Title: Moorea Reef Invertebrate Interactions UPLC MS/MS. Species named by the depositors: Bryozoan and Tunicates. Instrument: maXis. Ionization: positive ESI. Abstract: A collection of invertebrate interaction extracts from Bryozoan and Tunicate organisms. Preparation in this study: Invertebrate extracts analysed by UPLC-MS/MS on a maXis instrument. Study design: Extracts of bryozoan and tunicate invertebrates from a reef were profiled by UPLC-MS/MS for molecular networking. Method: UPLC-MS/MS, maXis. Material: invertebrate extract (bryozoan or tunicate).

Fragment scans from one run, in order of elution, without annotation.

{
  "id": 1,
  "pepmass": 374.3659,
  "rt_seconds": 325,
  "x": [312.3263,374.3642,314.3285,208.1290,215.1075,237.0918,105.0703,171.0488,304.8668,336.8794,146.1165,201.1132,284.2988,346.2416],
  "ab": [999,717,279,205,189,183,176,176,173,173,160,150,147,147]
}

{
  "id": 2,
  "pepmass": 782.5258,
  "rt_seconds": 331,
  "x": [368.3137,437.1921,438.2261,369.3146,373.1705,161.0088,104.1223,531.9999,438.1945,463.5299,508.0802,184.0755,207.9985,288.0569],
  "ab": [999,233,123,106,85,79,77,77,76,74,74,70,70,68]
}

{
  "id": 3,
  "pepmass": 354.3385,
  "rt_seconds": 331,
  "x": [354.3370,310.3084,337.3249,300.8758,276.8594,144.1326,336.3304,137.1314,104.0696,200.9214,152.9504,136.1074,338.3378,144.0896],
  "ab": [999,686,567,483,474,449,432,423,415,406,390,381,381,372]
}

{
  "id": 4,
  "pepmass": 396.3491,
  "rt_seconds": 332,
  "x": [396.3453,259.1660,336.3267,95.0618,230.0368,260.1690,270.2049,127.0714,205.8797,203.1124,279.2041,354.9148,374.8555,88.0781],
  "ab": [999,829,759,599,589,539,529,490,490,470,460,460,450,440]
}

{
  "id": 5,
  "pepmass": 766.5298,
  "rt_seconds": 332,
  "x": [437.1916,438.1970,157.1083,489.3329,529.3610,335.3588,340.2829,616.7331,219.1225,355.2221,502.2779,394.2465,438.1348,446.0386],
  "ab": [999,281,143,122,122,119,110,105,101,101,101,98,98,98]
}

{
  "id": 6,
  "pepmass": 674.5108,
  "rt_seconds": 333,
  "x": [521.5139,258.2780,520.5064,503.5020,502.5033,117.0906,612.0643,537.2751,340.9437,631.1705,234.1749,538.5021,263.1289,233.7653],
  "ab": [999,949,824,807,741,716,491,483,441,441,416,416,400,391]
}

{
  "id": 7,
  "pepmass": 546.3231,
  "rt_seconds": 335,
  "x": [437.1965,438.2029,150.9621,406.3097,331.2520,365.4271,483.2233,223.1272,395.8239,445.2409,430.3842,441.7769,242.9216,312.0944],
  "ab": [999,622,438,438,430,430,430,403,394,394,386,377,368,368]
}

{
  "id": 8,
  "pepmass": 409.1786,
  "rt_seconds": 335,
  "x": [409.1781,275.1714,354.3648,104.1043,325.1343,368.9263,241.1366,316.8459,182.0549,351.8648,350.2843,350.8727,394.3459,359.2489],
  "ab": [999,246,242,238,238,234,225,221,216,216,212,212,212,208]
}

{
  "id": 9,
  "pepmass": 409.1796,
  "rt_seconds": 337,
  "x": [409.1794,117.0578,207.1204,182.0545,318.1783,238.2542,338.8906,225.1582,370.8847,378.9218,104.1063,262.7572,407.3349,105.0704],
  "ab": [999,893,746,733,706,693,679,653,639,639,626,613,586,573]
}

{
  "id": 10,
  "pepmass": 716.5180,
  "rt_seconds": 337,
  "x": [302.3032,303.3021,437.1929,403.7421,476.1711,115.0757,439.0183,324.3062,368.3380,414.9328,437.2351,454.1620,557.4048,79.1021],
  "ab": [999,244,169,120,110,104,102,100,97,91,91,91,91,89]
}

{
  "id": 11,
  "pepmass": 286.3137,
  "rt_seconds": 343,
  "x": [230.2469,242.2800,212.2335,284.2896,180.9532,270.9211,268.2973,267.9567,192.9639,230.2768,174.1818,187.0068,156.1971,157.0434],
  "ab": [999,891,683,658,616,508,491,466,449,449,441,433,425,416]
}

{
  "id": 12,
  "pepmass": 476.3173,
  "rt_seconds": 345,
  "x": [417.2348,104.1074,418.2361,417.3015,372.3534,415.2116,373.3472,176.1218,257.0141,242.9182,230.0910,109.0979,474.3058,105.1029],
  "ab": [999,295,289,195,188,143,124,120,111,109,105,103,103,101]
}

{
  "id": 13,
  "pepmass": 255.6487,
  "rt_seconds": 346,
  "x": [107.0851,234.9419,252.9627,235.9507,104.1081,179.0558,240.2673,158.9960,194.9749,230.9213,215.0937,236.8496,126.0845,136.9276],
  "ab": [999,922,779,724,659,593,582,560,560,560,527,516,505,505]
}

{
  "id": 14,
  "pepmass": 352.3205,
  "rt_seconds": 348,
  "x": [106.0831,204.1564,248.1851,176.9434,337.3222,131.0000,200.9633,306.0342,319.3491,111.0405,162.1209,184.1320,208.9558,273.8456],
  "ab": [999,662,604,581,569,534,534,534,523,500,500,488,488,488]
}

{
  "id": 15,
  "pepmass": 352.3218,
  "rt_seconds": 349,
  "x": [336.3296,106.0852,136.1236,337.3226,102.0907,221.9965,246.2216,118.0668,295.9486,163.0519,311.3146,285.1779,123.1207,172.1691],
  "ab": [999,898,847,734,683,658,658,569,569,557,544,531,506,506]
}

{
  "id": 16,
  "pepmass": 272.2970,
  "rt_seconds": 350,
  "x": [102.9224,95.0832,157.0459,115.0095,196.7874,146.9737,154.9409,131.0003,124.9994,104.1103,107.0881,112.9921,135.0848,248.1355],
  "ab": [999,705,676,656,627,490,480,470,460,451,441,441,441,441]
}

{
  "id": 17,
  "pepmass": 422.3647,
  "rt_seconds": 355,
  "x": [357.3513,422.3622,171.1136,313.3282,420.3396,419.3947,124.9969,359.3835,201.0396,107.9169,420.4845,314.3256,272.1303,253.2714],
  "ab": [999,921,643,643,617,582,530,460,452,443,434,426,417,400]
}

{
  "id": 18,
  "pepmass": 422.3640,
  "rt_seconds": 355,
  "x": [422.3594,419.4015,313.3308,207.9828,357.3566,420.3438,261.1313,135.0815,322.3104,161.8277,418.8392,120.9347,150.0203,184.0698],
  "ab": [999,460,320,277,262,259,194,190,190,180,180,176,176,172]
}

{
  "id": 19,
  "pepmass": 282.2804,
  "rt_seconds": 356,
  "x": [162.9480,262.0739,152.9653,105.0724,51.0692,134.9659,192.0728,140.9248,198.9725,246.9058,149.0208,124.9949,265.1741,192.9580],
  "ab": [999,704,679,666,653,653,653,628,615,589,551,538,538,512]
}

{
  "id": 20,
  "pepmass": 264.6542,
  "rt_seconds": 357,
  "x": [184.0742,241.0157,210.9852,235.1206,112.9899,172.0622,169.0466,194.9085,127.9991,135.0029,222.9922,239.9332,252.0231,256.2624],
  "ab": [999,900,626,626,560,549,538,527,494,483,483,483,483,483]
}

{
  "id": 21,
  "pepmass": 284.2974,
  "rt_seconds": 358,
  "x": [201.9517,220.9428,168.9353,108.0824,233.8960,244.9561,180.9586,170.1032,174.9071,243.1447,246.1030,102.0883,214.0120,238.9697],
  "ab": [999,942,884,714,714,714,699,671,656,656,656,642,628,599]
}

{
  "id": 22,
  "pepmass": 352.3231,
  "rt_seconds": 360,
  "x": [336.3248,106.0872,338.3353,88.0780,331.2224,112.9918,232.9567,118.0905,273.8852,170.1185,166.0521,178.0166,129.0677,104.1121],
  "ab": [999,804,652,559,508,500,449,432,432,415,406,390,381,364]
}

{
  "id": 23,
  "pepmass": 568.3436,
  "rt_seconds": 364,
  "x": [184.0720,104.1068,185.0754,509.2526,555.8790,156.0853,124.9993,180.9720,185.0970,520.2798,381.2129,421.1664,511.2414,262.1188],
  "ab": [999,196,133,114,108,102,98,98,96,94,92,92,92,90]
}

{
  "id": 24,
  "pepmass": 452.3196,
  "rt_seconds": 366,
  "x": [196.0717,313.2721,434.2986,314.2755,178.0619,140.9009,408.8648,235.2026,302.2044,194.0318,219.0428,270.1425,412.8561,197.0846],
  "ab": [999,805,522,432,400,270,261,252,248,243,243,243,239,234]
}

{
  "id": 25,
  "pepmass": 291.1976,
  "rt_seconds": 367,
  "x": [233.1506,249.1833,250.1852,234.1668,161.0957,203.1246,260.9319,192.9584,116.9328,116.8425,150.9840,277.0943,115.1246,136.9300],
  "ab": [999,957,628,591,309,303,303,282,272,261,261,261,256,256]
}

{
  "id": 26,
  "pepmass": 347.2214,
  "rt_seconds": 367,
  "x": [284.2903,185.0862,204.0374,275.2038,344.3381,140.9577,260.2031,341.9947,226.0092,345.3575,105.0682,252.9078,266.2892,325.2018],
  "ab": [999,592,546,444,426,416,416,416,407,407,389,389,389,379]
}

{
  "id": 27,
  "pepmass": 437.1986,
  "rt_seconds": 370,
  "x": [182.0574,313.2711,437.1929,119.0892,263.1828,179.1360,275.2668,284.2923,146.9859,104.1103,163.0140,165.0340,318.1782,370.8731],
  "ab": [999,951,782,746,674,662,662,662,650,626,626,602,602,566]
}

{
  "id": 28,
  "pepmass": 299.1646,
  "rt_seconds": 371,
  "x": [112.9927,104.1076,112.0185,154.9395,124.9993,283.0258,152.9554,228.9672,136.9299,181.0389,229.1026,198.9697,216.9785,222.0173],
  "ab": [999,595,418,411,404,397,390,390,361,361,354,347,340,340]
}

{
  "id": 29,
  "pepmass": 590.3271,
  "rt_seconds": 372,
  "x": [531.2432,532.2592,104.1090,184.0729,308.9120,263.1224,409.2805,146.9798,103.9155,207.9941,299.1360,347.2600,319.2324,457.8182],
  "ab": [999,596,540,394,298,288,288,272,267,262,242,242,237,237]
}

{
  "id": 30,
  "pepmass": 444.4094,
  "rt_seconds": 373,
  "x": [442.3826,380.3534,383.3714,338.3421,382.3656,132.1016,146.1165,286.2504,184.0745,381.3599,279.0944,181.0228,245.1367,333.9033],
  "ab": [999,775,611,593,543,388,327,315,308,304,254,205,201,198]
}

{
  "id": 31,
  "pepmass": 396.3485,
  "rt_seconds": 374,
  "x": [338.3396,336.3163,382.3643,247.2151,337.3243,172.9451,140.9624,367.2172,141.0475,174.1268,188.0719,341.3293,264.0092,310.2955],
  "ab": [999,242,239,218,200,172,169,166,160,157,157,157,142,139]
}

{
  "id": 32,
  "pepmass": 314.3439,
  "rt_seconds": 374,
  "x": [314.3393,202.2178,258.2776,104.1053,240.2658,174.1817,165.0670,102.0887,175.1800,175.0308,164.9470,288.9030,274.0930,259.2785],
  "ab": [999,347,237,179,165,159,118,116,116,114,112,112,104,102]
}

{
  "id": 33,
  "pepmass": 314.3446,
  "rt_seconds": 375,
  "x": [258.2774,314.3413,240.2690,259.2757,202.2139,174.1897,186.0968,112.9920,142.0247,222.9458,276.9084,312.3206,147.0146,255.9962],
  "ab": [999,551,294,227,169,111,111,108,108,108,108,106,102,102]
}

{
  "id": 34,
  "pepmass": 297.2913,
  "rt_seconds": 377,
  "x": [104.1061,198.9661,136.9302,180.9559,184.0712,118.9189,162.9426,112.9893,216.9724,168.9542,192.9528,125.8345,56.9367,193.1324],
  "ab": [999,844,776,530,516,386,368,328,328,314,256,220,216,216]
}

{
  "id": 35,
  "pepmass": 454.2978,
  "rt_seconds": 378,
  "x": [313.2721,196.0716,153.0297,122.0342,314.2794,197.0719,315.2800,258.0351,434.3105,140.0446,445.8319,444.9839,178.0602,221.1287],
  "ab": [999,993,194,183,179,177,164,160,154,148,145,133,122,122]
}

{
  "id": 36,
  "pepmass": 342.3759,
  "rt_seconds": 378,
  "x": [342.3719,230.2464,212.2346,299.3487,282.3230,286.3090,136.1118,175.0068,175.1821,163.9790,325.3698,174.1808,187.0556,289.1107],
  "ab": [999,492,274,225,218,218,210,188,188,184,184,180,180,180]
}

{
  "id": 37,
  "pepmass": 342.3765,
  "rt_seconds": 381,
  "x": [342.3714,121.0264,183.0084,276.0192,141.0757,184.0711,230.2569,245.9531,286.3108,175.1859,212.2335,258.0386,269.1268,223.0793],
  "ab": [999,202,185,185,178,175,168,155,155,151,148,148,148,145]
}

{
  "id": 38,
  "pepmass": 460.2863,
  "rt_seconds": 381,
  "x": [417.2349,419.2468,176.9920,356.3539,312.3260,184.0739,104.1070,300.2823,347.0781,115.9862,188.1509,191.9732,435.1876,91.0539],
  "ab": [999,652,520,431,413,389,353,353,317,305,299,299,293,287]
}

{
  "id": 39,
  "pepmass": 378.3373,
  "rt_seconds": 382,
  "x": [378.3331,278.1183,142.9649,177.9903,250.1886,290.8724,104.1061,172.9609,169.1189,149.0352,198.9667,302.2469,359.0860,154.9369],
  "ab": [999,598,553,437,428,428,419,410,392,384,384,384,384,366]
}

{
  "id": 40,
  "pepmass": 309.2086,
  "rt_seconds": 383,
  "x": [104.1050,136.9292,237.0978,268.3021,184.0698,149.0109,162.9439,211.0429,56.9832,175.1097,116.1052,247.0212,116.0034,198.9654],
  "ab": [999,810,536,536,515,505,505,494,484,484,473,473,463,463]
}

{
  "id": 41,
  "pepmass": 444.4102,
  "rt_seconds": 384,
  "x": [444.4039,338.3388,382.3664,383.3672,340.3483,339.3485,426.3966,438.1764,362.8082,351.1664,419.1898,198.9752,146.1223,166.8761],
  "ab": [999,896,629,198,135,128,106,83,82,79,73,71,70,66]
}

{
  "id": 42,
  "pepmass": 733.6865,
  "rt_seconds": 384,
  "x": [378.3343,379.3346,134.0455,422.3623,504.3546,202.2430,155.1128,376.2585,437.6769,458.8146,611.1937,326.1207,379.2738,440.1812],
  "ab": [999,184,102,87,76,69,67,63,62,62,62,61,61,60]
}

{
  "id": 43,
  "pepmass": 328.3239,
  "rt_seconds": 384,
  "x": [310.3058,104.1041,328.3230,312.3220,100.0743,129.0747,234.8613,312.3719,173.1387,186.2217,260.9287,136.9277,157.0535,117.0727],
  "ab": [999,546,464,370,359,341,329,317,294,294,294,288,288,282]
}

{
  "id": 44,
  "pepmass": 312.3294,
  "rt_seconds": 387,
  "x": [312.3256,294.3177,295.3276,120.0873,162.9474,199.1152,276.9101,241.0462,154.9435,149.0593,121.0636,166.9427,296.9209,131.0021],
  "ab": [999,229,223,210,200,200,190,187,174,170,164,157,157,154]
}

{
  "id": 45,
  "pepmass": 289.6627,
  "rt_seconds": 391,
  "x": [136.9293,184.0752,252.9931,112.9883,210.9676,244.1162,270.1642,158.0419,227.1378,256.9969,271.2027,154.9476,283.8794,196.9489],
  "ab": [999,959,818,807,717,676,676,646,596,565,565,555,555,545]
}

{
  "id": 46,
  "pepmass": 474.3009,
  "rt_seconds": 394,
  "x": [431.2523,176.9911,433.2757,432.2559,414.2390,209.0423,256.2716,376.2466,177.0143,212.2407,137.9115,431.3209,195.0032,434.2463],
  "ab": [999,789,415,249,216,193,181,172,166,163,160,157,154,154]
}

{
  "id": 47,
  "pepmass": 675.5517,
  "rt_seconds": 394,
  "x": [520.5054,521.5106,502.5005,184.0683,503.4985,264.2841,522.5114,536.5035,600.4755,520.8384,265.3040,256.2639,508.4970,602.5110],
  "ab": [999,651,458,198,178,148,148,148,140,135,133,120,116,112]
}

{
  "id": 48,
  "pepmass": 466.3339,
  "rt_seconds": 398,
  "x": [196.0706,327.2931,310.3086,419.1680,331.2012,150.0617,100.9884,165.0288,447.2492,140.0383,97.1049,292.2959,109.0984,243.0300],
  "ab": [999,973,947,723,715,646,534,525,517,500,491,448,439,439]
}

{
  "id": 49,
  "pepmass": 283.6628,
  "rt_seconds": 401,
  "x": [158.0444,136.9291,172.9527,124.9969,193.9264,227.9207,193.1931,204.9330,235.8985,224.8861,161.9995,268.2920,150.0149,179.9458],
  "ab": [999,973,730,679,653,653,640,628,628,615,589,577,563,563]
}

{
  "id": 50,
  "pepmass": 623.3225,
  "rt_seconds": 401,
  "x": [283.0193,443.2487,341.2984,623.3214,104.1095,204.0592,265.0029,373.1625,203.0582,621.2452,512.2622,576.2589,181.1029,217.0837],
  "ab": [999,425,387,354,349,335,335,296,263,263,253,249,239,239]
}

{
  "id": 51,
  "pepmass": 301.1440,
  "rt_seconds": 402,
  "x": [154.9413,172.9503,136.9334,121.0243,107.0880,257.1322,131.0412,133.0983,184.0740,197.0077,118.9187,228.9748,243.0857,283.0457],
  "ab": [999,943,755,710,666,633,621,611,611,611,566,566,544,544]
}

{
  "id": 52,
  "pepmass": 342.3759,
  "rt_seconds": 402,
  "x": [342.3730,230.2469,154.9444,174.1872,268.3151,271.1635,104.9256,212.2170,163.9751,244.0635,226.2455,105.1314,287.9219,193.1021],
  "ab": [999,303,151,151,98,94,90,90,89,87,85,83,83,81]
}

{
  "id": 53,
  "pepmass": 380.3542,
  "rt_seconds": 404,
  "x": [136.9277,213.0790,111.0804,200.1214,146.0083,315.0245,112.9920,222.9933,235.1509,284.8992,186.1294,163.0164,146.0756,335.8396],
  "ab": [999,444,437,422,414,400,385,385,377,377,370,363,355,355]
}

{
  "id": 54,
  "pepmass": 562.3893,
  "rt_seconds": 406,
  "x": [503.3117,104.1106,504.3170,392.6876,499.2862,322.8742,546.7252,444.2210,279.1971,505.3230,256.0073,490.2654,496.2681,510.2790],
  "ab": [999,758,466,272,253,237,221,205,201,194,190,190,190,190]
}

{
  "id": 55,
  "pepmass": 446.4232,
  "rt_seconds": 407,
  "x": [384.3839,446.4179,385.3806,444.3711,340.3572,120.0045,341.3578,283.2650,284.3041,331.2769,136.9394,369.2577,421.3047,286.8899],
  "ab": [999,790,304,278,238,209,209,205,187,183,179,179,179,176]
}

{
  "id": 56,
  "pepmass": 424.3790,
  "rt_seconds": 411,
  "x": [424.3727,294.1280,388.1843,184.0734,192.9558,298.6891,157.0959,311.8801,357.2306,324.3238,381.3607,399.3019,413.2285,170.1059],
  "ab": [999,98,91,89,82,80,76,76,75,73,73,73,73,71]
}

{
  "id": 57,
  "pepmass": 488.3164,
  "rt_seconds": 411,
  "x": [445.2692,176.9927,447.2809,427.2631,195.0029,365.3015,384.3804,446.2669,240.1889,463.1960,198.2381,157.0984,325.2773,120.9609],
  "ab": [999,689,487,431,372,343,273,258,229,225,217,192,184,181]
}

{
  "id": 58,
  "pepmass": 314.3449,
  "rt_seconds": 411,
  "x": [314.3419,296.3298,136.9309,177.9957,226.0782,141.0286,78.8863,182.9898,118.9176,256.8836,297.3294,214.9005,218.9254,240.1211],
  "ab": [999,803,714,482,464,455,446,419,401,357,357,348,348,348]
}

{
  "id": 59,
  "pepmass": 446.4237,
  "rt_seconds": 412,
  "x": [384.3831,446.4173,385.3862,132.1011,340.3559,386.3885,432.3304,284.2926,341.3588,189.0497,183.8382,430.3099,119.0861,344.0910],
  "ab": [999,679,282,90,82,76,61,58,57,55,54,53,52,52]
}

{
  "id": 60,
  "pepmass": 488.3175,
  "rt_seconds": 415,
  "x": [445.2661,176.9920,446.2719,427.2582,194.9997,447.2777,365.3007,120.9626,177.9950,428.2637,145.9991,314.9781,220.0318,295.3223],
  "ab": [999,435,140,134,124,121,80,60,50,50,49,48,46,46]
}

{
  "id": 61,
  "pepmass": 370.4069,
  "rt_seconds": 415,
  "x": [370.4018,106.0878,156.1770,230.9392,268.1680,154.9405,286.3004,312.3254,290.1363,230.2493,267.0878,324.3307,109.0998,212.2404],
  "ab": [999,119,117,107,105,100,98,92,88,86,86,86,84,84]
}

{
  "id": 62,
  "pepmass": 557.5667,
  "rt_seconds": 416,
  "x": [284.2942,256.2626,285.2974,203.9973,369.3292,257.2721,184.0718,104.1081,301.1308,110.1098,397.7565,185.0740,165.0847,465.2309],
  "ab": [999,918,264,248,240,221,207,178,178,167,164,162,148,148]
}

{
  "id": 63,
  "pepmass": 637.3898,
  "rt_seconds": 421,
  "x": [637.3880,635.3687,449.2410,543.3038,594.2373,533.4318,532.3115,510.2943,104.1082,172.9685,181.1485,265.0052,480.3325,184.0755],
  "ab": [999,676,414,409,369,346,318,312,295,295,295,295,295,284]
}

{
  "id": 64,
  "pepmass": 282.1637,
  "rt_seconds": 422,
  "x": [136.9338,154.9398,210.9733,213.9536,197.1360,242.9119,240.9567,107.0756,147.1134,223.1803,228.9913,205.1980,190.9545,193.9625],
  "ab": [999,999,638,617,606,584,574,531,510,510,510,500,489,489]
}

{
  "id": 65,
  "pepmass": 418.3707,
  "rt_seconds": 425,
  "x": [284.2933,285.2989,184.0755,194.1566,284.3522,109.0647,341.1726,198.8348,256.8834,135.9867,286.2941,151.1097,284.2415,96.8855],
  "ab": [999,342,251,178,178,166,166,161,161,158,152,149,143,140]
}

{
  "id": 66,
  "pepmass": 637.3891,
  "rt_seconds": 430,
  "x": [637.3842,226.9475,635.3708,483.2929,349.1750,547.3467,457.2657,265.0119,484.1809,564.9898,634.3222,308.2655,256.2622,104.1041],
  "ab": [999,616,449,407,401,395,383,353,341,341,311,299,293,287]
}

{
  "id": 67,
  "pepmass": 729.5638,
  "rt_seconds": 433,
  "x": [574.5197,184.0706,141.0497,270.2210,305.1756,401.1875,427.2672,164.1177,576.4951,347.1967,556.5541,432.3707,574.6227,301.8803],
  "ab": [999,892,414,392,385,385,385,378,357,342,342,335,335,328]
}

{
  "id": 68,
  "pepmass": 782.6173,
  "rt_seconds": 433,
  "x": [184.0730,389.2992,184.0983,341.1911,419.2349,65.9608,509.4124,52.9336,125.0014,631.5648,634.2318,168.0757,551.1197,308.3038],
  "ab": [999,355,255,255,251,229,229,221,221,221,208,203,203,199]
}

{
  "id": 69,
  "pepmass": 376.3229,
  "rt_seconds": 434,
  "x": [250.1507,258.1249,332.9044,221.1585,374.3431,185.1177,314.1847,182.1377,282.2498,290.9095,374.3056,121.0964,157.1020,374.3800],
  "ab": [999,952,937,843,843,796,796,780,765,749,749,734,734,734]
}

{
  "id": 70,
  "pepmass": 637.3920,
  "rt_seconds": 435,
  "x": [637.3863,547.3300,419.2904,483.2945,184.0769,216.1528,263.1823,436.7989,155.0111,326.1922,104.1081,603.3167,204.9189,183.0756],
  "ab": [999,217,153,143,140,140,140,138,135,130,128,128,123,120]
}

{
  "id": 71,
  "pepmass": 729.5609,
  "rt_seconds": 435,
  "x": [576.5147,572.4997,573.4968,574.5201,187.1428,260.1676,512.2893,349.2603,408.2336,556.4834,556.4955,591.4865,184.0706,569.7650],
  "ab": [999,907,642,601,550,520,520,500,489,489,479,469,459,459]
}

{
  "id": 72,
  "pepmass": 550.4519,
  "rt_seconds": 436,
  "x": [184.0710,256.2621,550.4451,265.1382,104.1097,494.3829,548.4681,436.3081,240.2685,380.3351,347.6597,173.1279,257.2721,274.2776],
  "ab": [999,603,591,500,428,364,272,264,224,220,212,208,208,208]
}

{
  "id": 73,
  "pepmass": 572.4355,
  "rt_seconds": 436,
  "x": [256.2628,516.3626,261.1371,235.1505,104.1059,257.2690,423.8188,304.0783,430.8166,262.1698,290.2074,450.8054,266.1168,369.3452],
  "ab": [999,419,203,196,189,189,186,175,175,172,169,169,165,162]
}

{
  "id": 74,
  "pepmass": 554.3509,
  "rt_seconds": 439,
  "x": [369.3351,552.3813,370.3354,155.0105,173.0265,260.0491,382.3241,367.3262,288.9150,479.0392,552.4486,277.1473,241.2163,297.1714],
  "ab": [999,795,522,375,324,300,198,186,162,162,162,156,150,147]
}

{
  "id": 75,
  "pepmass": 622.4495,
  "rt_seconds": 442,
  "x": [369.2926,106.0510,184.0717,533.2569,260.1898,155.0115,585.3997,482.5099,173.0338,153.0904,237.1587,98.9816,155.0580,220.9276],
  "ab": [999,871,770,742,706,532,532,513,504,477,477,467,467,458]
}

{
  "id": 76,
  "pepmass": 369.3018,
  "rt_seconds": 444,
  "x": [314.3427,171.1237,202.2226,128.0978,254.7451,105.9178,119.0866,358.2451,189.1586,296.3279,349.1333,323.2097,159.9753,229.0899],
  "ab": [999,604,604,582,582,571,560,549,538,538,527,516,505,505]
}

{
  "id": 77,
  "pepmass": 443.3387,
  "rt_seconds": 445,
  "x": [312.3290,263.1367,290.6919,251.1264,145.1224,264.1604,148.0047,198.9690,299.1936,307.1936,341.7217,360.8436,297.1536,301.1820],
  "ab": [999,575,575,539,522,504,486,433,424,424,424,424,415,415]
}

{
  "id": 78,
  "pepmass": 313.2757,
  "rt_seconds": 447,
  "x": [229.1506,132.1043,166.0317,303.1983,228.1340,213.0673,115.0968,201.0848,293.1222,121.1008,279.0410,149.1420,242.9089,264.0764],
  "ab": [999,504,477,449,431,412,394,394,394,385,385,376,376,348]
}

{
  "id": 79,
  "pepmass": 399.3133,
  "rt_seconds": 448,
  "x": [290.1536,188.1755,283.2599,137.0836,205.1098,345.1715,212.2436,241.1579,258.9917,194.9417,199.1491,95.0831,161.1350,279.0843],
  "ab": [999,967,967,902,854,854,838,821,821,805,805,790,790,773]
}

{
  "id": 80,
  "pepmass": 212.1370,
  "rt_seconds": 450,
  "x": [131.0011,113.0004,107.0015,110.9924,158.1070,144.9790,142.9791,82.0980,130.0435,169.0696,171.0278,194.9194,162.0046,158.9258],
  "ab": [999,513,468,450,432,423,414,396,396,342,333,333,324,261]
}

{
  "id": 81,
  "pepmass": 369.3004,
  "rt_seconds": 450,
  "x": [331.2231,367.1944,131.0014,222.1516,314.2163,249.0710,179.1783,163.1432,179.0364,191.0346,271.8024,294.1786,159.9882,174.0295],
  "ab": [999,999,792,613,556,519,490,481,481,462,452,452,443,443]
}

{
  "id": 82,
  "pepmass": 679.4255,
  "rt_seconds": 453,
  "x": [353.2666,679.4167,350.2524,354.2704,521.5096,542.4867,520.5112,348.1856,264.2636,184.0710,350.7621,265.2634,351.2259,638.3008],
  "ab": [999,595,216,150,102,82,80,73,65,59,57,57,57,55]
}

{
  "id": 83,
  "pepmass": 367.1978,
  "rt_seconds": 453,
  "x": [249.0815,183.1161,271.1505,121.1044,187.1157,138.0962,237.1161,273.9184,256.2605,283.1896,165.0287,208.0629,234.0177,113.9942],
  "ab": [999,925,895,850,850,835,775,775,761,761,746,731,731,716]
}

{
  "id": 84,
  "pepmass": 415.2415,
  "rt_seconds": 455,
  "x": [313.2041,367.1920,331.2165,314.2090,368.2048,295.1935,131.0618,228.7927,154.9098,155.0237,146.0973,349.2178,403.2183,184.0811],
  "ab": [999,979,746,616,500,487,376,370,344,344,337,337,337,331]
}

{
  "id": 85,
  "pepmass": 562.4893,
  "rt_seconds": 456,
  "x": [284.2938,219.1734,285.2937,302.3010,304.2696,366.3209,214.0905,226.1647,394.2937,147.9857,173.1308,384.7471,177.0363,275.0850],
  "ab": [999,328,309,204,152,129,119,119,115,108,106,102,100,100]
}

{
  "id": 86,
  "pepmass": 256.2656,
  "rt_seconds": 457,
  "x": [256.2664,100.0769,187.0394,149.1346,132.8345,102.1011,102.0902,97.9868,143.9940,178.9547,178.9840,137.0114,238.0541,102.0947],
  "ab": [999,645,572,562,552,520,500,458,448,448,427,416,416,406]
}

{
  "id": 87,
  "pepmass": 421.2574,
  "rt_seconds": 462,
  "x": [147.1165,153.0532,317.1924,284.2653,303.2022,133.1021,98.9838,419.2481,155.0609,201.1527,191.9515,148.1220,267.2477,304.2282],
  "ab": [999,859,607,560,541,514,504,495,467,467,448,439,430,430]
}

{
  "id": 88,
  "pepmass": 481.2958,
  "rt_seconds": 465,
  "x": [481.2923,355.2231,200.1996,367.1978,101.0624,323.1642,311.9257,240.1765,467.2158,129.0634,438.3513,271.1375,220.1808,318.2453],
  "ab": [999,640,519,359,305,208,194,191,181,171,164,161,158,154]
}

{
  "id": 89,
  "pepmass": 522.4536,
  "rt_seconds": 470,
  "x": [244.2270,522.4483,294.9131,245.2237,363.7335,361.7598,193.0692,193.9878,337.0183,191.0872,276.1621,457.1974,465.3411,245.8319],
  "ab": [999,947,144,126,123,119,117,115,115,110,105,103,103,99]
}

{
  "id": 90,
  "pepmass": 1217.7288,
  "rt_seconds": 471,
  "x": [580.4189,581.4233,582.4174,604.4560,583.4130,580.3113,580.4688,757.1707,406.2596,691.3200,1136.1736,514.4128,581.5303,517.8696],
  "ab": [999,264,245,155,148,104,104,88,81,81,81,79,79,77]
}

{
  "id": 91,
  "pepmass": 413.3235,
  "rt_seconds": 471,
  "x": [184.0730,413.3220,363.1822,124.9994,222.7798,325.2455,186.1405,195.0641,364.2002,150.0715,129.0183,197.1280,213.1693,199.1072],
  "ab": [999,962,544,522,432,388,380,380,380,373,358,358,358,350]
}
